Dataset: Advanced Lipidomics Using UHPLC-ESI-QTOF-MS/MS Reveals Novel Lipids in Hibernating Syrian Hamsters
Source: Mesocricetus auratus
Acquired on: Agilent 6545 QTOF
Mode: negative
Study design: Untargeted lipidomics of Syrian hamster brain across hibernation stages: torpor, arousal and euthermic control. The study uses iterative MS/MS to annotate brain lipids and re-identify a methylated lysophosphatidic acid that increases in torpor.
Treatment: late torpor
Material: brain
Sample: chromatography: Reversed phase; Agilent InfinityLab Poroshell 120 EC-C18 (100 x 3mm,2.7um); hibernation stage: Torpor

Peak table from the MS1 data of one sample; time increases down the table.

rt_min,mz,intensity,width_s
1.43,522.319,2.3e3,5
1.43,538.314,2.0e3,9
1.43,311.258,1.8e3,12
1.43,446.297,1.4e3,3
1.44,415.271,6.4e3,4
1.44,369.264,9.6e2,22
1.46,323.259,4.0e3,6
1.46,494.288,1.8e3,5
1.46,309.243,1.3e3,14
1.48,520.304,1.3e3,5
1.48,271.227,4.3e3,3
1.48,400.305,1.9e3,4
1.48,594.305,1.1e3,5
1.48,250.144,1.1e3,3
1.49,353.200,1.2e3,4
1.49,401.306,9.7e2,3
1.51,711.336,1.9e3,4
1.51,509.346,1.2e3,6
1.51,327.253,1.0e3,11
1.53,666.059,3.1e3,6
1.53,415.283,1.5e3,3
1.53,429.286,1.4e3,6
1.54,367.248,2.0e3,13
1.56,293.212,6.8e3,6
1.57,523.267,3.3e3,3
1.57,384.275,1.5e3,6
1.59,321.243,6.3e3,11
1.61,648.350,9.8e2,4
1.62,594.341,1.5e3,4
1.62,704.341,1.1e3,5
1.63,271.227,3.1e3,4
1.63,362.290,2.2e3,3
1.63,341.269,6.4e3,10
1.64,225.185,4.5e3,6
1.64,433.316,4.2e3,8
1.65,682.393,1.7e3,4
1.65,606.304,1.3e3,4
1.65,668.377,1.1e3,4
1.66,447.308,4.8e3,4
1.67,281.212,2.4e3,4
1.68,678.326,2.6e3,5
1.68,315.253,1.4e3,6
1.68,650.366,1.1e3,5
1.68,342.272,1.4e3,10
1.69,549.283,1.9e3,4
1.70,551.298,2.9e3,4
1.70,441.202,2.0e3,3
1.70,353.232,1.5e3,7
1.70,329.231,1.2e3,8
1.71,417.321,2.0e3,124
1.72,293.178,2.4e3,5
1.72,366.264,2.3e3,4
1.72,410.290,1.8e3,7
1.72,225.222,1.0e3,4
1.73,221.154,2.3e3,4
1.73,449.313,1.8e3,4
1.74,563.299,4.4e3,5
1.74,626.330,2.0e3,3
1.75,123.968,2.7e3,78
1.75,381.264,1.8e3,15
1.76,429.298,2.0e3,5
1.76,421.235,1.4e3,8
1.76,565.313,1.4e3,5
1.78,325.238,5.8e3,4
1.78,497.325,3.3e3,4
1.78,285.243,1.1e3,3
1.78,453.322,1.0e3,4
1.78,431.281,4.9e3,2
1.79,787.388,1.5e3,3
1.80,594.341,6.3e3,4
1.80,459.311,2.5e3,3
1.80,676.345,1.3e3,3
1.81,608.321,1.1e3,6
1.83,531.330,2.1e3,4
1.83,577.313,2.1e3,4
1.83,477.320,1.2e3,4
1.83,415.306,1.1e3,8
1.84,690.360,1.7e3,4
1.84,619.326,1.3e3,3
1.85,317.230,1.2e3,5
1.85,613.332,1.1e3,4
1.86,680.341,2.1e3,7
1.86,579.329,1.6e3,4
1.86,593.345,9.8e2,3
1.87,450.262,1.9e3,4
1.88,392.280,2.9e3,5
1.88,326.270,2.1e3,4
1.89,417.287,4.7e3,4
1.89,650.404,1.8e3,4
1.89,698.352,1.6e3,8
1.89,364.960,9.8e2,53
1.90,362.237,3.8e3,4
1.93,339.252,3.1e3,7
1.93,720.372,1.1e3,8
1.93,620.356,1.1e3,5
1.94,574.276,2.6e3,3
1.95,566.309,7.1e3,4
1.96,342.264,6.6e3,4
1.96,124.966,1.9e3,88
1.96,588.291,1.2e3,4
1.96,388.268,1.1e3,2
1.97,636.387,1.8e3,5
1.97,285.243,1.6e3,5
1.98,407.316,2.3e3,3
1.98,593.345,2.2e3,4
1.98,445.295,1.9e3,6
1.98,634.371,1.7e3,5
1.98,226.163,1.1e3,109
1.98,431.302,6.1e3,4
1.98,373.270,3.0e3,4
1.99,447.310,2.6e3,8
1.99,369.264,2.3e3,11
2.00,639.351,1.3e3,4
2.00,415.305,1.1e3,4
2.01,433.317,2.2e3,4
2.01,379.247,1.0e3,15
2.02,239.201,4.1e3,7
2.02,571.288,3.2e3,4
2.02,524.277,1.8e3,4
2.02,102.965,1.7e3,108
2.02,299.252,1.5e3,11
2.02,351.290,1.2e3,4
2.03,664.419,2.4e3,4
2.03,448.314,1.1e3,7
2.03,459.331,1.3e3,10
2.04,251.237,1.3e3,5
2.04,394.296,1.2e3,5
2.04,367.248,1.0e3,7
2.05,343.247,3.7e3,9
2.07,735.333,1.5e3,4
2.07,522.283,1.5e3,6
2.08,650.403,4.9e3,4
2.08,167.975,2.5e3,119
2.08,388.252,2.4e3,5
2.08,500.278,2.2e3,4
2.08,282.957,1.7e3,63
2.09,352.285,4.9e3,5
2.09,578.309,2.3e3,6
2.09,382.295,1.4e3,5
2.09,531.330,1.2e3,4
2.09,380.280,9.7e2,5
2.09,732.405,9.5e2,5
2.10,592.325,2.9e3,5
2.10,312.254,1.3e3,3
2.10,367.285,1.0e3,7
2.11,168.972,8.1e3,133
2.11,429.300,2.6e3,4
2.11,594.339,1.7e3,4
2.11,664.346,1.0e3,8
2.12,431.308,2.3e3,6
2.12,353.304,1.7e3,4
2.12,405.286,1.1e3,8
2.12,608.320,1.0e3,5
2.13,509.289,1.4e3,4
2.14,368.280,2.3e3,5
2.16,483.272,9.6e2,5
2.17,506.289,6.9e3,4
2.17,340.285,5.8e3,4
2.17,293.211,3.1e3,4
2.17,299.258,2.7e3,4
2.17,668.279,2.0e3,5
2.17,309.204,1.1e3,5
2.17,646.296,3.9e3,6
2.17,638.331,2.0e3,8
2.17,597.304,1.4e3,4
2.18,664.418,6.5e3,4
2.19,622.336,2.4e3,5
2.20,447.310,2.2e3,5
2.20,402.233,1.1e3,4
2.20,626.324,9.6e2,7
2.21,337.238,1.2e3,7
2.22,399.283,5.2e3,7
2.22,522.284,3.1e3,5
2.22,636.352,2.9e3,4
2.22,445.295,1.4e3,11
2.22,678.434,1.1e3,4
2.22,423.251,5.5e3,4
2.22,536.299,3.5e3,4
2.22,217.002,2.5e3,130
2.24,225.160,6.5e3,166
2.24,550.314,2.3e3,4
2.25,285.243,7.5e3,6
2.25,352.249,1.2e3,5
2.27,1006.009,1.1e3,101
2.28,338.268,2.3e3,4
2.28,539.300,1.3e3,4
2.28,369.264,1.2e3,7
2.28,461.290,9.9e2,11
2.29,340.285,2.0e3,4
2.29,553.314,1.4e3,5
2.29,463.306,1.2e3,5
2.29,160.934,1.1e3,41
2.30,551.299,3.7e3,4
2.30,509.288,2.8e3,5
2.31,666.362,1.5e3,7
2.32,353.305,2.6e3,4
2.32,354.265,2.3e3,4
2.32,412.306,1.9e3,6
2.32,431.306,1.4e3,10
2.32,135.031,1.2e3,12
